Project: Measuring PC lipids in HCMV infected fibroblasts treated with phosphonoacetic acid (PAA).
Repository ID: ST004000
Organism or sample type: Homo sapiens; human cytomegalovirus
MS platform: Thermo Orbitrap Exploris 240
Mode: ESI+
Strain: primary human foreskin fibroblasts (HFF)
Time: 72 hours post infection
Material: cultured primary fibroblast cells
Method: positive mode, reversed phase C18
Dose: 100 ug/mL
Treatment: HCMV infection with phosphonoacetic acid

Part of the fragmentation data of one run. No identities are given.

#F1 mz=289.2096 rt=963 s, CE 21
230.994	123
88.112	999
80.015	148
57.981	123
56.018	116

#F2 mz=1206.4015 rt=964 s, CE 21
1130.634	960
850.021	927
724.136	999
538.638	893
448.792	954
419.470	949
418.314	884
319.137	944
314.084	961
284.252	887
187.064	785

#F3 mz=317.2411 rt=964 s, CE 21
242.241	82
189.957	77
170.200	69
157.897	79
155.960	75
102.128	999

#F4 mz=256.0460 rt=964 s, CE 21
256.046	999
194.009	663
125.107	88
88.076	76

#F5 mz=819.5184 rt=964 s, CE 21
646.144	600
560.983	555
473.274	645
429.245	674
232.781	536
223.050	652
156.174	999

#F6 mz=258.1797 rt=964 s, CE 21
258.179	999
196.005	81
70.961	33
66.933	33

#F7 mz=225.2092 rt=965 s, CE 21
143.118	86
102.128	999
100.112	802
88.112	108

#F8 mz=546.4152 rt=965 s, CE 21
544.299	425
472.681	447
445.059	394
156.139	999
134.898	399

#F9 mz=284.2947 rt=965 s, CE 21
284.295	999
284.057	11

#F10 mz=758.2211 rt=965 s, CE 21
758.221	999
560.427	26
503.107	68
453.186	26
429.089	144
415.037	128
359.028	110
355.070	110
341.019	94
330.005	28
299.062	240
281.051	132
239.096	42
225.043	49
221.085	72
184.074	26
167.056	39
149.045	48

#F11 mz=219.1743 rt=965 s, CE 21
219.174	999
199.067	21

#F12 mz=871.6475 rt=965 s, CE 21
624.976	121
366.993	94
323.707	118
306.286	101
218.744	105
209.201	999
150.178	104
